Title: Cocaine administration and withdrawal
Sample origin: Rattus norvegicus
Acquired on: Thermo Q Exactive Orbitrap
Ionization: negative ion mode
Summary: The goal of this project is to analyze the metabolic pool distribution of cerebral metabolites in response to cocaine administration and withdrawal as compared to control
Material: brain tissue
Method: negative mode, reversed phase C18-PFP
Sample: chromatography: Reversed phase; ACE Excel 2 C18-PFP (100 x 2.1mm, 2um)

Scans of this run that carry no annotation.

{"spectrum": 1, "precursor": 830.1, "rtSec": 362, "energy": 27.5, "peakList": [[771.5,31],[575.3,50],[569.2,31],[554.4,152],[553.4,798],[552.4,273],[551.3,999],[487.4,39],[389.2,89],[367.4,73],[281.3,130],[253.4,60]]}

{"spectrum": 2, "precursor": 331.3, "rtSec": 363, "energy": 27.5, "peakList": [[331.3,45],[314.3,230],[313.3,999]]}

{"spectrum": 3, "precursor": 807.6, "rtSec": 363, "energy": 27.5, "peakList": [[744.0,41],[645.6,32],[572.4,65],[571.3,229],[554.3,243],[553.3,999],[552.4,76],[551.3,263],[409.3,42],[392.2,79],[391.2,677],[389.2,70],[297.1,159],[256.2,53],[255.1,511],[253.3,130],[241.0,226]]}

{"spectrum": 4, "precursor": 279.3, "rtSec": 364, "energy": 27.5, "peakList": [[279.2,47],[262.2,123],[261.1,999],[259.3,32],[234.2,61]]}

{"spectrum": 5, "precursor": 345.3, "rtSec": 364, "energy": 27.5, "peakList": [[331.3,37],[314.3,137],[313.4,999]]}

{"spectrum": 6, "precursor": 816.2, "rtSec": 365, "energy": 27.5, "peakList": [[801.0,65],[798.2,43],[785.8,61],[785.0,82],[765.8,53],[764.6,200],[761.1,57],[754.6,999],[747.5,96],[746.1,48],[740.6,61],[739.5,145],[730.6,53],[727.4,51],[725.3,117],[696.5,246],[695.4,792],[669.4,375],[538.2,57],[510.1,93],[355.0,79],[284.2,46]]}

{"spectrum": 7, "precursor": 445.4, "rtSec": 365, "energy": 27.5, "peakList": [[428.3,39],[427.4,131],[416.4,116],[415.4,348],[331.3,33],[314.3,219],[313.2,999],[295.3,44],[191.0,97]]}

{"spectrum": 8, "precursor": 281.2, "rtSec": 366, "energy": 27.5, "peakList": [[281.2,991],[264.3,132],[263.2,999],[262.3,829],[253.3,73],[251.1,35],[249.1,48],[248.1,84],[244.1,55],[237.1,98],[236.1,34],[208.1,30],[204.9,37],[180.4,30],[141.2,38],[122.9,52],[111.1,45]]}

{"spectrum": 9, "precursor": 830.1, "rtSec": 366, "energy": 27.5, "peakList": [[810.5,63],[797.3,86],[768.3,83],[767.4,72],[707.9,59],[681.7,68],[591.4,60],[564.1,60],[554.4,326],[553.3,999],[552.4,409],[551.2,874],[526.4,56],[502.1,72],[462.4,64],[395.5,61],[368.3,77],[367.4,333],[337.3,75],[303.3,125],[282.2,79],[281.2,253]]}

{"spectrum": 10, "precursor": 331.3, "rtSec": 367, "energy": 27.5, "peakList": [[331.3,31],[314.3,147],[313.3,999]]}

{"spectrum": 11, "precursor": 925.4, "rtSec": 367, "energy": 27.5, "peakList": [[903.8,76],[863.8,38],[838.1,207],[837.3,999],[664.1,79],[663.2,318],[494.2,36],[487.1,81]]}

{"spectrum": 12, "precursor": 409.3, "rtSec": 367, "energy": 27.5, "peakList": [[391.2,122],[352.4,45],[349.3,37],[336.2,250],[335.2,999]]}

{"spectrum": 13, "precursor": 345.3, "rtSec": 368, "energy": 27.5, "peakList": [[331.3,48],[314.3,189],[313.3,999]]}

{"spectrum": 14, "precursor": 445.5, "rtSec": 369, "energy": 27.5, "peakList": [[428.5,46],[427.4,122],[416.4,91],[415.3,344],[314.3,193],[313.3,999],[295.3,41],[191.1,93]]}

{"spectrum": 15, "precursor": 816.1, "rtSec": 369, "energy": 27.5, "peakList": [[798.5,235],[796.9,156],[786.4,187],[771.4,848],[765.5,160],[764.8,363],[755.8,220],[754.4,999],[753.4,156],[747.5,275],[746.4,245],[741.5,170],[740.6,562],[725.5,676],[696.6,340],[695.5,784],[683.6,145],[669.4,155],[652.6,162],[504.4,144],[489.9,154],[355.0,341]]}

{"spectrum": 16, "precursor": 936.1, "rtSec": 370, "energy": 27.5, "peakList": [[927.0,238],[915.2,31],[907.1,42],[906.1,345],[905.3,208],[835.2,34],[687.2,67],[686.1,251],[685.2,999],[667.4,31],[616.5,45],[586.4,33],[505.3,116],[500.1,38],[487.3,38]]}

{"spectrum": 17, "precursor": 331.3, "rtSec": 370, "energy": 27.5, "peakList": [[331.3,42],[314.2,223],[313.3,999]]}

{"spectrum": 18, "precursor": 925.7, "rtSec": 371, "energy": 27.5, "peakList": [[903.5,74],[863.6,42],[838.7,50],[838.1,183],[837.2,999],[762.4,33],[664.2,64],[663.1,353],[494.4,43],[487.2,91]]}

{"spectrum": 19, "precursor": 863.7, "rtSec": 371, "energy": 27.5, "peakList": [[854.7,410],[852.3,301],[846.3,440],[845.4,196],[840.3,168],[833.7,195],[832.5,170],[824.8,242],[824.2,362],[823.4,901],[822.2,631],[810.7,330],[800.9,156],[775.5,253],[709.2,204],[708.1,725],[700.6,240],[690.3,233],[667.2,146],[541.3,285],[540.3,999],[455.8,225]]}

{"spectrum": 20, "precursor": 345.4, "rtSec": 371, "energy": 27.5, "peakList": [[331.3,51],[314.2,188],[313.3,999]]}

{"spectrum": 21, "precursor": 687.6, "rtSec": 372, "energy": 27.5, "peakList": [[687.8,93],[670.7,153],[669.8,296],[655.8,217],[645.6,192],[644.5,507],[643.3,104],[628.7,170],[627.7,454],[626.5,397],[611.5,94],[597.4,93],[567.8,99],[553.6,85],[404.7,131],[393.4,546],[366.1,134],[365.2,999],[347.2,150],[281.2,206],[255.1,81],[253.3,250]]}

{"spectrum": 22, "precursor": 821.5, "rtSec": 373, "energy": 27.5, "peakList": [[731.5,44],[701.6,33],[660.6,192],[659.5,999]]}

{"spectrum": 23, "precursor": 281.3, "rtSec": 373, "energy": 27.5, "peakList": [[281.3,789],[266.0,33],[264.2,145],[263.2,999],[262.2,543],[261.0,115],[251.2,92],[248.2,44],[246.3,30],[244.2,35],[237.0,46],[236.1,73],[235.2,69],[234.5,34],[191.2,31],[183.0,39],[166.1,34],[158.1,41],[105.1,56]]}

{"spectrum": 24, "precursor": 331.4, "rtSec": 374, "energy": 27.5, "peakList": [[331.2,55],[314.3,239],[313.3,999]]}

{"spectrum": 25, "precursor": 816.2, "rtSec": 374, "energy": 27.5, "peakList": [[799.6,49],[798.3,70],[796.5,36],[784.6,36],[776.4,39],[772.4,48],[771.2,548],[764.6,60],[754.5,753],[753.3,92],[746.5,73],[740.6,156],[739.4,93],[730.0,36],[696.4,219],[695.5,999],[669.4,346],[652.6,46],[540.8,52],[539.5,34],[494.9,46],[487.6,39]]}

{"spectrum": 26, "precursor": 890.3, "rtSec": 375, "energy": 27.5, "peakList": [[847.1,93],[845.4,70],[828.4,999],[827.7,151],[826.5,142],[820.5,56],[814.7,67],[813.3,127],[770.4,50],[769.6,368],[768.8,275],[767.7,126],[754.7,100],[753.4,112],[743.4,287],[742.7,411],[741.5,56],[728.9,588],[728.2,140],[708.6,60],[581.2,61],[578.4,104]]}

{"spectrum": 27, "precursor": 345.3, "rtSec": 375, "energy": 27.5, "peakList": [[331.3,51],[314.2,225],[313.2,999]]}

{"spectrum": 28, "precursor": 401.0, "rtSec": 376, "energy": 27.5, "peakList": [[400.9,999],[296.0,45],[294.9,796]]}

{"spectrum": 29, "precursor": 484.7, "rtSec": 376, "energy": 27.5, "peakList": [[461.8,34],[441.9,31],[440.8,999]]}

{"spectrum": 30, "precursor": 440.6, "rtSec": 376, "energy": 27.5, "peakList": [[400.8,999],[378.7,103],[334.8,66]]}
